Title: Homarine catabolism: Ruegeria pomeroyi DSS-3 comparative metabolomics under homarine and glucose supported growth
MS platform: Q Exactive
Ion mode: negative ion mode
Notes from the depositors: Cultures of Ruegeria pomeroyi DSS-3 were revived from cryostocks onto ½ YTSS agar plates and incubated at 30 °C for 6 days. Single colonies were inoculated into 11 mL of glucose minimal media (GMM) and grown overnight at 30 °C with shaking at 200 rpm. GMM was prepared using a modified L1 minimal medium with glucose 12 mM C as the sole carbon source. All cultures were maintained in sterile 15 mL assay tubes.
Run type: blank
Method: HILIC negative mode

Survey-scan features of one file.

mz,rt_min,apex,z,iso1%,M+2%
167.0866,2.19,1.9e6,1,9,5
101.0595,2.20,1.5e6,1,6,-
237.1241,2.20,4.6e5,1,13,-
209.0450,2.22,1.6e6,1,10,-
121.0283,2.22,3.8e5,-,-,-
83.0238,2.23,1.2e6,-,-,-
357.0615,2.23,1.1e6,1,18,-
178.0263,2.23,7.6e5,-,-,-
61.9870,2.27,1.8e6,-,-,-
98.9478,2.27,7.1e5,-,-,-
116.9273,2.27,5.2e5,-,-,-
61.9870,2.34,1.9e6,-,-,-
109.0395,2.34,6.4e5,1,7,-
116.9273,2.39,5.1e5,-,-,-
83.0238,2.50,1.1e6,-,-,-
109.0395,2.52,5.5e5,-,-,-
96.9588,2.60,3.5e5,-,-,-
124.9902,2.61,8.3e5,-,-,-
61.9870,2.68,1.8e6,-,-,-
80.9639,2.68,5.4e5,-,-,-
98.9477,2.72,4.8e5,-,-,-
61.9870,2.79,1.9e6,-,-,-
95.9789,2.79,5.4e5,-,-,-
96.9761,2.79,3.6e5,-,-,-
98.9478,2.80,5.1e5,-,-,-
83.0238,2.88,1.2e6,1,4,-
107.0350,2.88,7.9e5,-,-,-
109.0395,2.88,6.9e5,1,7,-
65.0132,2.88,4.8e5,-,-,-
82.0397,2.88,4.6e5,-,-,-
92.0241,2.88,3.7e5,-,-,-
116.9273,2.98,4.1e5,-,-,-
83.0238,3.10,1.2e6,-,-,-
129.0596,3.12,4.5e6,1,6,-
61.9870,3.14,1.9e6,-,-,-
98.9478,3.15,5.0e5,-,-,-
95.9789,3.26,5.6e5,-,-,-
96.9761,3.26,4.2e5,-,-,-
83.0238,3.34,1.2e6,1,4,-
92.0241,3.34,3.5e5,-,-,-
61.9870,3.44,1.8e6,-,-,-
186.0062,3.69,6.8e5,-,-,-
98.9478,3.71,5.0e5,-,-,-
96.9761,3.77,4.3e5,-,-,-
75.0075,3.78,1.4e6,-,-,-
80.9639,3.78,8.1e5,-,-,-
156.0115,3.80,4.4e6,-,-,-
109.0395,3.82,5.3e5,-,-,-
82.9528,3.83,7.5e5,-,-,-
95.9789,3.85,7.0e5,-,-,-
80.9639,3.86,5.9e5,-,-,-
107.0350,3.88,7.4e5,1,5,-
83.0238,3.90,1.1e6,-,-,-
207.0657,3.93,6.3e5,1,12,-
96.9761,3.98,5.0e5,-,-,-
158.9108,3.99,3.5e5,-,-,-
154.9464,4.07,7.4e5,-,-,-
160.9105,4.07,3.5e5,-,-,-
61.9870,4.09,2.0e6,-,-,-
98.9478,4.09,5.3e5,-,-,-
96.9761,4.09,4.7e5,-,-,-
65.0132,4.26,3.9e5,-,-,-
172.9570,4.34,1.9e6,-,-,-
96.9761,4.36,4.4e5,-,-,-
95.9789,4.37,6.6e5,-,-,-
107.0350,4.42,1.7e6,1,5,-
83.0238,4.42,1.4e6,-,-,-
109.0395,4.42,1.2e6,1,6,-
121.0507,4.42,7.8e5,-,-,-
82.0398,4.42,7.6e5,-,-,-
132.0556,4.42,7.0e5,-,-,-
91.0289,4.42,6.3e5,1,7,-
68.0129,4.42,4.4e5,-,-,-
145.0509,4.42,4.1e5,-,-,-
66.0085,4.42,4.0e5,-,-,-
136.0505,4.42,4.0e5,-,-,-
163.0615,4.42,4.0e5,-,-,-
148.0506,4.42,3.7e5,-,-,-
134.0349,4.42,3.6e5,-,-,-
124.0504,4.42,3.6e5,-,-,-
62.9840,4.50,4.6e5,-,-,-
106.0398,4.53,5.6e6,1,6,-
92.0241,4.53,4.4e5,-,-,-
105.0445,4.53,3.5e5,-,-,-
107.0350,4.73,1.1e6,-,-,-
132.0556,4.73,4.7e5,-,-,-
61.9870,4.76,2.0e7,-,-,-
62.9841,4.76,3.3e6,-,-,-
146.9649,4.76,3.9e5,-,-,-
75.0075,4.77,1.3e6,-,-,-
95.9789,4.79,6.1e5,-,-,-
235.9532,4.79,4.5e5,-,-,-
281.2485,4.87,4.4e5,-,-,-
179.0866,4.89,1.2e6,1,10,-
75.0075,5.03,1.2e6,-,-,-
96.9761,5.13,4.5e5,-,-,-
106.0398,5.17,4.4e6,1,6,2
107.0350,5.17,2.2e6,1,4,-
109.0395,5.17,1.1e6,1,5,-
132.0556,5.17,9.2e5,1,6,-
121.0508,5.17,7.2e5,-,-,-
98.9478,5.17,6.0e5,-,-,-
145.0509,5.17,4.9e5,-,-,-
82.0398,5.17,4.9e5,-,-,-
133.0508,5.17,4.7e5,-,-,-
120.0555,5.17,4.6e5,-,-,-
163.0616,5.17,4.4e5,-,-,-
148.0506,5.17,4.2e5,-,-,-
122.0348,5.17,3.6e5,-,-,-
118.0398,5.17,3.5e5,-,-,-
95.9789,5.21,6.5e5,-,-,-
98.9478,5.24,5.1e5,-,-,-
96.9762,5.24,4.7e5,-,-,-
95.9789,5.27,6.6e5,-,-,-
103.0388,5.29,5.2e5,-,-,-
83.0238,5.46,9.5e5,-,-,-
98.9478,5.53,5.1e5,-,-,-
83.0238,5.70,8.8e5,-,-,-
107.0350,5.70,7.1e5,-,-,-
109.0395,5.72,4.9e5,-,-,-
75.0075,5.78,1.1e6,-,-,-
83.0238,5.81,9.3e5,1,3,-
80.9639,5.89,3.6e5,-,-,-
61.9870,5.90,1.8e6,-,-,-
95.9789,5.98,6.7e5,-,-,-
139.0581,6.00,4.4e5,1,7,-
96.9761,6.00,4.4e5,-,-,-
61.9870,6.02,1.7e6,-,-,-
75.0075,6.02,1.1e6,-,-,-
80.9639,6.08,3.6e5,-,-,-
107.0353,6.09,4.0e5,-,-,-
98.9477,6.12,4.6e5,-,-,-
96.9761,6.14,4.4e5,-,-,-
95.9789,6.17,6.4e5,-,-,-
109.0395,6.33,4.6e5,-,-,-
80.9639,6.36,4.0e5,-,-,-
96.9761,6.38,4.6e5,-,-,-
98.9478,6.38,4.3e5,-,-,-
75.0075,6.41,1.1e6,1,3,-
95.9789,6.46,7.3e5,-,-,-
80.9639,6.47,4.1e5,-,-,-
121.0508,6.51,4.7e5,-,-,-
98.9478,6.51,4.5e5,-,-,-
96.9762,6.56,4.7e5,-,-,-
75.0075,6.61,1.0e6,1,3,-
61.9870,6.62,2.1e6,-,-,-
106.0398,6.74,5.0e6,1,5,2
107.0350,6.74,2.5e6,1,5,-
132.0556,6.74,1.2e6,1,8,-
109.0395,6.74,9.5e5,1,4,-
121.0508,6.74,7.0e5,-,-,-
145.0509,6.74,6.5e5,-,-,-
133.0508,6.74,6.5e5,-,-,-
91.0289,6.74,6.4e5,1,5,-
131.0352,6.74,5.9e5,-,-,-
120.0555,6.74,5.5e5,-,-,-
118.0398,6.74,5.1e5,-,-,-
134.0348,6.74,4.9e5,-,-,-
148.0506,6.74,4.4e5,-,-,-
122.0348,6.74,4.1e5,-,-,-
147.0665,6.74,3.8e5,-,-,-
130.0399,6.74,3.6e5,-,-,-
175.0617,6.74,3.6e5,-,-,-
163.0616,6.74,3.5e5,-,-,-
75.0075,6.76,9.2e5,-,-,-
109.0395,7.00,4.8e5,-,-,-
96.9762,7.11,4.1e5,-,-,-
109.0395,7.17,3.6e5,-,-,-
126.9969,7.22,6.3e5,-,-,-
98.9478,7.31,4.4e5,-,-,-
61.9870,7.44,2.5e6,-,-,-
96.9761,7.51,3.8e5,-,-,-
126.9969,7.53,2.4e6,-,-,-
151.0616,7.55,3.7e5,-,-,-
95.9789,7.65,7.0e5,-,-,-
75.0075,7.67,9.7e5,1,3,-
154.9464,7.73,1.5e6,-,-,-
98.9478,7.76,3.5e5,-,-,-
166.0534,7.79,1.1e6,-,-,-
95.9789,7.79,7.6e5,-,-,-
80.9639,7.79,3.9e5,-,-,-
172.9571,7.81,4.1e6,-,-,-
232.9243,7.81,6.8e5,-,-,-
96.9762,7.81,5.1e5,-,-,-
173.9566,7.82,4.6e5,1,19,-
109.0394,7.93,6.7e5,-,-,-
96.9761,7.98,5.1e5,-,-,-
75.0075,8.03,9.5e5,-,-,-
61.9870,8.04,1.8e6,-,-,-
107.0353,8.06,8.5e5,-,-,-
132.0556,8.06,6.0e5,1,6,-
121.0508,8.06,4.2e5,-,-,-
98.9478,8.11,3.7e5,-,-,-
61.9959,8.14,4.3e5,-,-,-
75.0075,8.15,1.1e6,-,-,-
80.9155,8.17,2.1e7,-,-,-
95.9789,8.17,8.8e5,-,-,-
78.9176,8.19,1.8e7,-,-,-
96.9762,8.19,5.1e5,-,-,-
142.9162,8.20,1.9e6,-,-,-
140.9182,8.20,1.7e6,-,-,-
182.8242,8.23,4.7e5,-,-,-
80.9639,8.27,4.5e5,-,-,-
106.0398,8.30,4.7e6,1,7,-
83.0238,8.30,1.6e6,-,-,-
107.0351,8.30,1.2e6,-,-,-
109.0395,8.30,1.1e6,-,-,-
91.0288,8.30,6.4e5,-,-,-
82.0285,8.30,5.1e5,-,-,-
65.0132,8.30,5.0e5,-,-,-
92.0241,8.30,4.4e5,-,-,-
68.0129,8.30,4.3e5,-,-,-
145.0509,8.30,4.2e5,-,-,-
82.0397,8.30,3.8e5,-,-,-
61.9870,8.33,1.1e6,-,-,-
95.9789,8.33,7.1e5,-,-,-
303.6810,8.33,3.5e5,-,-,-
254.8818,8.35,2.2e6,-,-,-
252.8839,8.40,2.1e6,-,-,-
75.0075,8.43,8.5e5,-,-,-
61.9870,8.48,3.0e6,-,-,-
66.0085,8.48,1.3e6,-,-,-
121.0508,8.48,5.5e5,-,-,-
330.8614,8.52,7.7e5,1,14,101
95.9789,8.52,7.1e5,-,-,-
107.0350,8.56,1.2e6,-,-,-
132.0556,8.56,7.2e5,-,-,-
96.9762,8.66,5.0e5,-,-,-
172.9571,8.68,2.7e6,-,-,-
95.9789,8.68,7.3e5,-,-,-
154.9464,8.69,9.4e5,-,-,-
61.9870,8.72,1.6e6,-,-,-
96.9762,8.72,5.3e5,-,-,-
153.0386,8.75,1.5e6,1,5,-
232.9243,8.77,4.9e5,-,-,-
288.9089,8.82,4.0e5,-,-,-
208.9340,8.99,4.5e6,-,-,-
95.9789,9.04,5.9e5,-,-,-
209.9336,9.07,4.6e5,-,-,-
61.9870,9.08,1.5e6,-,-,-
75.0075,9.08,6.7e5,-,-,-
61.9870,9.15,1.7e6,-,-,-
94.9238,9.16,5.5e5,-,-,-
134.8935,9.18,4.1e5,-,-,-
94.9238,9.21,6.4e5,-,-,-
75.0075,9.21,6.1e5,-,-,-
75.0075,9.29,6.5e5,-,-,-
312.9083,9.29,4.0e5,-,-,-
94.9238,9.37,6.7e5,-,-,-
83.0238,9.45,6.8e5,-,-,-
94.9238,9.53,6.4e5,-,-,-
75.0075,9.54,5.1e5,-,-,-
70.9448,9.57,5.5e5,-,-,-
159.0765,9.65,9.7e5,-,-,-
61.9870,9.67,1.9e6,-,-,-
83.0238,9.67,7.7e5,1,4,-
94.9238,9.67,7.2e5,-,-,-
72.9418,9.67,4.9e5,-,-,-
70.9448,9.68,6.2e5,-,-,-
96.9685,9.88,5.9e6,1,1,40
83.0238,9.93,7.4e5,-,-,-
145.0509,9.93,4.1e5,-,-,-
75.0075,9.96,4.7e5,-,-,-
94.9238,9.99,7.3e5,-,-,-
330.9188,9.99,7.1e5,1,28,-
92.9267,10.02,1.0e6,-,-,-
61.9870,10.04,1.6e6,-,-,-
130.9561,10.06,4.2e5,-,-,-
160.0606,10.07,4.4e6,1,6,-
142.0499,10.07,9.0e5,1,7,-
208.9340,10.09,4.7e6,-,-,-
210.9311,10.09,2.0e6,-,-,-
157.0097,10.09,6.1e5,1,5,-
209.9336,10.09,4.8e5,-,-,-
75.0074,10.10,5.5e5,-,-,-
286.9119,10.15,1.1e6,-,-,-
96.9762,10.15,5.4e5,-,-,-
288.9089,10.15,4.6e5,-,-,-
96.9761,10.24,5.4e5,-,-,-
95.9789,10.29,8.1e5,-,-,-
61.9870,10.36,1.7e6,-,-,-
107.0350,10.36,6.8e5,-,-,-
75.0075,10.36,5.8e5,-,-,-
132.0556,10.36,4.9e5,1,7,-
61.9870,10.41,1.9e6,-,-,-
80.9639,10.41,4.7e5,-,-,-
115.0024,10.50,4.8e5,-,-,-
128.0314,10.52,1.4e6,-,-,-
166.0534,10.52,5.7e5,-,-,-
61.9870,10.54,1.8e6,-,-,-
81.0445,10.56,6.9e5,-,-,-
75.0075,10.62,5.9e5,-,-,-
96.9762,10.70,6.6e5,-,-,-
61.9870,10.83,2.0e6,-,-,-
80.9639,10.85,5.2e5,-,-,-
154.9464,10.88,2.4e6,-,-,-
75.0075,10.97,5.8e5,-,-,-
95.9789,11.00,1.0e6,-,-,-
80.9639,11.00,5.6e5,-,-,-
96.9761,11.05,6.7e5,-,-,-
61.9870,11.08,1.6e6,-,-,-
165.0184,11.11,2.6e6,1,11,-
121.0283,11.11,9.5e5,1,9,-
91.0579,11.15,4.4e5,-,-,-
81.0445,11.19,6.5e5,-,-,-
145.0608,11.24,8.6e5,1,7,-
351.0408,11.35,1.7e6,1,12,-
107.0350,11.35,6.6e5,-,-,-
80.9639,11.35,6.6e5,-,-,-
81.0445,11.38,6.2e5,-,-,-
75.0075,11.38,5.8e5,-,-,-
61.9870,11.40,1.5e6,-,-,-
96.9761,11.41,8.1e5,-,-,-
76.9687,11.43,2.3e6,-,-,-
154.9464,11.45,3.1e6,-,-,-
95.9789,11.45,1.2e6,-,-,-
173.9566,11.45,9.8e5,1,16,-
174.9539,11.45,6.4e5,-,-,-
292.8914,11.45,5.5e5,-,-,-
94.9793,11.46,2.3e7,1,0,1
172.9571,11.49,9.1e6,-,-,-
232.9243,11.49,1.8e6,-,-,-
61.9870,11.51,1.6e6,-,-,-
310.9020,11.51,8.4e5,-,-,-
80.9639,11.65,4.9e5,-,-,-
83.0238,11.67,9.0e5,-,-,-
107.0350,11.67,8.5e5,-,-,-
109.0395,11.67,7.9e5,-,-,-
82.0285,11.67,3.8e5,-,-,-
145.0510,11.67,3.6e5,-,-,-
132.0556,11.69,5.7e5,1,7,-
146.0448,11.73,4.5e6,1,5,-
61.9870,11.75,1.5e6,-,-,-
95.9789,11.75,1.1e6,-,-,-
96.9761,11.75,7.5e5,-,-,-
128.0341,11.75,6.7e5,-,-,-
102.0548,11.75,5.9e5,-,-,-
500.2022,11.76,3.9e5,-,-,-
353.1491,11.89,3.9e6,1,1,3
389.1259,11.90,4.5e5,-,-,-
352.1458,11.92,4.9e5,-,-,-
212.0745,11.95,1.9e7,1,11,-
80.9639,11.95,9.1e5,-,-,-
96.9761,11.95,7.4e5,-,-,-
61.9870,11.97,1.6e6,-,-,-
109.0395,12.00,8.1e5,-,-,-
107.0350,12.00,7.8e5,-,-,-
81.0445,12.00,6.3e5,-,-,-
91.0289,12.00,4.0e5,-,-,-
145.0509,12.00,3.6e5,-,-,-
95.9789,12.01,1.1e6,-,-,-
343.9948,12.01,6.2e5,-,-,-
96.9762,12.11,7.1e5,-,-,-
194.9392,12.16,4.7e5,-,-,-
96.9762,12.17,7.5e5,-,-,-
96.9762,12.26,7.0e5,-,-,-
81.0445,12.29,5.3e5,-,-,-
121.0432,12.38,6.0e6,1,4,1
96.9762,12.38,6.2e5,-,-,-
117.0181,12.38,3.6e5,-,-,-
171.0152,12.48,9.7e5,-,-,-
61.9870,12.54,1.4e6,-,-,-
81.0445,12.56,5.1e5,1,8,-
95.9789,12.66,8.3e5,-,-,-
96.9762,12.66,5.6e5,-,-,-
353.1491,12.71,3.4e6,-,-,-
352.1458,12.71,4.7e5,-,-,-
165.0184,12.90,9.5e5,1,10,-
80.9639,12.99,3.9e5,-,-,-
133.0131,13.00,1.1e6,-,-,-
96.9761,13.04,4.3e5,-,-,-
96.9762,13.11,4.2e5,-,-,-
80.9639,13.11,4.1e5,-,-,-
107.0350,13.14,6.5e5,1,6,-
95.9789,13.14,6.0e5,-,-,-
81.0445,13.14,5.1e5,-,-,-
80.9639,13.22,3.5e5,-,-,-
61.9870,13.29,4.7e6,-,-,-
116.9273,13.29,8.1e5,-,-,-
96.9761,13.36,3.7e5,-,-,-
96.9761,13.44,3.8e5,-,-,-
80.9639,13.49,5.9e5,-,-,-
61.9870,13.54,1.1e6,-,-,-
81.0445,13.61,4.4e5,-,-,-
367.0357,13.61,4.0e5,1,15,-
96.9761,13.64,3.8e5,-,-,-
171.9904,13.74,5.7e5,-,-,-
90.9700,13.79,4.1e5,-,-,-
81.0445,13.87,4.8e5,-,-,-
270.9253,14.04,4.9e5,-,-,-
252.9146,14.04,4.1e5,-,-,-
174.9365,14.05,1.8e6,-,-,-
80.9639,14.12,5.5e5,-,-,-
140.9763,14.13,5.9e6,-,-,-
95.9829,14.13,3.2e6,-,-,-
138.9695,14.13,4.0e5,-,-,-
107.0350,14.20,1.9e6,-,-,-
132.0556,14.20,8.3e5,-,-,-
118.0399,14.20,4.3e5,-,-,-
131.0352,14.20,4.2e5,-,-,-
